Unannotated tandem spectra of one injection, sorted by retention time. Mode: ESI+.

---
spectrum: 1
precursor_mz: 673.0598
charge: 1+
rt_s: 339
x: [118.842, 228.738, 397.132, 489.159, 490.167, 617.071, 644.057, 645.067, 673.058]
intensity: [5, 6, 6, 11, 17, 30, 8, 59, 100]

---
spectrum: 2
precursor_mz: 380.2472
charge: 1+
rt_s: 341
x: [76.035, 82.025, 113.946, 195.124, 321.210, 339.220, 357.231]
intensity: [3, 3, 3, 3, 53, 100, 41]

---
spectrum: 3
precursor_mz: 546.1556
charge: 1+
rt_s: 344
x: [77.057, 90.085, 383.118, 396.123, 397.135, 400.119, 425.126, 458.051, 473.161, 488.150, 489.159, 490.164, 500.148, 501.156, 516.142, 517.153, 517.225, 518.161, 529.150, 546.155]
intensity: [1, 1, 1, 1, 2, 3, 4, 1, 1, 1, 7, 9, 1, 5, 1, 17, 1, 19, 5, 100]

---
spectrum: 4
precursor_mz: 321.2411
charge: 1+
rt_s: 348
x: [165.127, 289.216, 321.240]
intensity: [34, 17, 100]

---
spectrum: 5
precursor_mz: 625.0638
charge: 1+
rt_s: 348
x: [199.963, 260.073, 282.279, 299.934, 331.687, 569.074, 596.062, 597.072, 625.063]
intensity: [5, 6, 20, 7, 5, 10, 9, 20, 100]

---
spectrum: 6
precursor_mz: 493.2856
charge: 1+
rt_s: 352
x: [97.028, 104.968, 122.979, 138.973, 164.989, 194.999, 219.001, 237.010, 493.286]
intensity: [100, 4, 3, 4, 7, 24, 3, 13, 80]

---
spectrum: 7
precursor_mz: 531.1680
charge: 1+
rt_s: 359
x: [252.306, 311.035, 381.138, 382.145, 397.129, 398.139, 460.154, 474.170, 475.179, 486.169, 502.165, 503.174, 531.167]
intensity: [3, 3, 7, 4, 3, 3, 3, 7, 28, 5, 16, 67, 100]

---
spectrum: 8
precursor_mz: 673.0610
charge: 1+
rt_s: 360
x: [219.029, 391.840, 597.059, 609.063, 624.069, 625.062, 626.067, 627.076, 673.067]
intensity: [5, 6, 8, 8, 10, 14, 100, 12, 7]

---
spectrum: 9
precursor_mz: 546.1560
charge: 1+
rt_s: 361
x: [103.851, 152.907, 161.204, 376.672, 400.123, 436.113, 489.161, 490.164, 501.156, 517.154, 518.162, 546.156]
intensity: [3, 3, 3, 3, 3, 3, 6, 8, 5, 16, 21, 100]

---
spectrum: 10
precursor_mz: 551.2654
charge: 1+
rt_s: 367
x: [109.970, 219.025, 288.783, 292.943, 451.247, 495.275, 523.270, 533.279, 551.265]
intensity: [3, 4, 3, 3, 6, 8, 20, 20, 100]

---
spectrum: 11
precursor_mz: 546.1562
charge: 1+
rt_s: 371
x: [140.919, 261.020, 400.118, 489.156, 490.161, 517.152, 518.160, 546.156]
intensity: [3, 3, 3, 6, 8, 19, 20, 100]

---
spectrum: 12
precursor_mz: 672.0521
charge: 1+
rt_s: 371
x: [148.161, 239.163, 255.299, 292.730, 400.116, 479.533, 488.153, 489.159, 517.155, 609.357, 643.052, 644.057, 672.051]
intensity: [5, 4, 4, 5, 5, 5, 7, 6, 6, 5, 13, 18, 100]

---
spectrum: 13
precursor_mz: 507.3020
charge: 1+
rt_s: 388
x: [97.028, 104.968, 122.978, 138.973, 164.989, 195.000, 237.010, 507.302]
intensity: [100, 3, 3, 3, 6, 27, 13, 77]

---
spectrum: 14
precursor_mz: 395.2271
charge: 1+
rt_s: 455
x: [116.984, 124.937, 131.000, 143.135, 158.995, 170.995, 173.011, 174.990, 177.005, 185.011, 189.006, 203.022, 255.072, 283.103, 313.167, 331.178, 349.187, 352.254, 395.229]
intensity: [3, 25, 3, 3, 3, 4, 6, 6, 5, 4, 8, 2, 5, 5, 6, 12, 7, 2, 100]

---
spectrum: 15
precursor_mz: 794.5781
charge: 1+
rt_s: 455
x: [86.096, 117.946, 125.000, 146.981, 184.073, 243.012, 443.103, 483.847, 589.512, 611.501, 713.461, 735.495, 739.475, 746.244, 776.596, 794.577]
intensity: [23, 2, 6, 23, 100, 2, 3, 3, 4, 13, 3, 7, 3, 3, 3, 9]

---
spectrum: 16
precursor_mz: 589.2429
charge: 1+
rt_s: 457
x: [91.870, 118.069, 140.830, 270.273, 457.236, 463.460, 485.231, 513.229, 529.220, 545.253, 589.244]
intensity: [3, 3, 3, 3, 10, 4, 11, 12, 6, 6, 100]

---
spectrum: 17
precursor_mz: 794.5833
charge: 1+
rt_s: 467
x: [86.097, 120.081, 124.999, 146.982, 184.073, 611.501, 735.495]
intensity: [19, 3, 4, 19, 100, 9, 8]

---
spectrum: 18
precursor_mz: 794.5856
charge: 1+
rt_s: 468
x: [86.096, 104.107, 125.000, 146.981, 184.073, 611.506, 735.493]
intensity: [17, 2, 6, 16, 100, 9, 5]

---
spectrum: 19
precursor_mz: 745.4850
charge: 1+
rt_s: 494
x: [97.983, 109.071, 183.197, 184.073, 224.068, 298.066, 333.331, 569.454, 745.486]
intensity: [3, 3, 3, 18, 3, 3, 4, 36, 100]

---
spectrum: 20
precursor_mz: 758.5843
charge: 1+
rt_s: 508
x: [86.097, 95.086, 113.060, 125.000, 130.936, 184.073, 336.968, 603.534, 671.522, 684.552, 758.590]
intensity: [13, 5, 5, 10, 4, 100, 5, 6, 51, 11, 27]

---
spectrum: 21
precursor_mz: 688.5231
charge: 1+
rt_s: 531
x: [137.068, 247.091, 334.234, 430.303, 431.287, 574.442, 688.523]
intensity: [25, 5, 5, 7, 9, 85, 100]

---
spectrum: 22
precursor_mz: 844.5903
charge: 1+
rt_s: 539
x: [148.824, 257.226, 319.220, 341.916, 347.220, 383.923, 387.250, 441.263, 459.272, 699.513, 723.516, 727.509, 757.519, 844.597]
intensity: [4, 4, 5, 4, 37, 4, 9, 4, 7, 15, 100, 17, 16, 9]

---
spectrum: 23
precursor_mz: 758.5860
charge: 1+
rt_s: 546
x: [86.096, 184.073, 391.285, 446.788, 578.813, 671.521, 684.551, 706.775, 758.590]
intensity: [11, 100, 6, 6, 6, 80, 19, 5, 39]

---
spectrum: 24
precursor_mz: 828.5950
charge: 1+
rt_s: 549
x: [113.060, 347.219, 459.269, 587.428, 685.506, 693.452, 725.535, 741.527, 769.512, 828.592]
intensity: [3, 34, 6, 7, 3, 2, 3, 100, 2, 15]

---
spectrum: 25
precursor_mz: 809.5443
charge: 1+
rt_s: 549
x: [115.112, 154.017, 184.074, 193.838, 213.119, 235.176, 236.150, 520.133, 634.502, 662.493, 680.506, 779.654, 791.608, 809.548]
intensity: [3, 3, 19, 3, 3, 3, 10, 4, 7, 4, 18, 3, 13, 100]

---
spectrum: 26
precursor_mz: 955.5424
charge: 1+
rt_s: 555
x: [348.199, 506.191, 513.176, 523.153, 551.192, 555.188, 567.184, 572.190, 583.223, 595.183, 609.199, 627.208, 645.220, 677.244, 913.415]
intensity: [6, 7, 86, 34, 13, 81, 10, 91, 6, 15, 21, 100, 96, 65, 7]

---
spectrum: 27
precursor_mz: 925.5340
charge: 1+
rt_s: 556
x: [170.056, 334.994, 497.180, 556.196, 569.202, 597.210, 629.225, 651.404, 693.806, 725.140]
intensity: [4, 4, 15, 100, 10, 4, 71, 5, 5, 4]

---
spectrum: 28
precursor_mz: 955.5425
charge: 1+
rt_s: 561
x: [484.137, 513.177, 523.158, 531.187, 550.184, 551.195, 555.188, 572.190, 573.198, 595.181, 609.198, 627.209, 645.219, 677.243]
intensity: [3, 57, 44, 2, 3, 4, 100, 42, 4, 4, 5, 85, 40, 8]

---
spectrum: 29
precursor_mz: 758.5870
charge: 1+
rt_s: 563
x: [81.901, 86.097, 91.864, 99.871, 184.073, 211.821, 320.348, 376.843, 415.280, 598.131, 671.523, 684.554, 758.587]
intensity: [5, 8, 6, 4, 48, 4, 6, 5, 7, 5, 100, 14, 63]

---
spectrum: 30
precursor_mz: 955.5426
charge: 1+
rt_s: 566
x: [97.054, 484.138, 508.177, 513.176, 522.182, 523.154, 550.184, 551.193, 555.187, 567.187, 572.100, 572.190, 573.198, 577.166, 595.182, 609.197, 627.209, 645.220, 645.330, 677.245]
intensity: [2, 4, 2, 89, 4, 39, 6, 12, 99, 6, 4, 69, 6, 5, 6, 15, 100, 83, 4, 34]

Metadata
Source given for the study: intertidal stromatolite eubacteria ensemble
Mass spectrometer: Q Exactive
Preparation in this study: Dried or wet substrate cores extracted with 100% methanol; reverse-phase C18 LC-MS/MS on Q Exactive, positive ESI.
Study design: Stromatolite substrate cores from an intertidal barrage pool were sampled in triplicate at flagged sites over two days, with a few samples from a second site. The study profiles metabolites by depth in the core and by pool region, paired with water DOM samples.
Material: stromatolite substrate core
Setting: Lower of pool
Time: day 2
Method: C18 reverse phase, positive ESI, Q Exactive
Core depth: middle
Extract: methanol (100%)
Project: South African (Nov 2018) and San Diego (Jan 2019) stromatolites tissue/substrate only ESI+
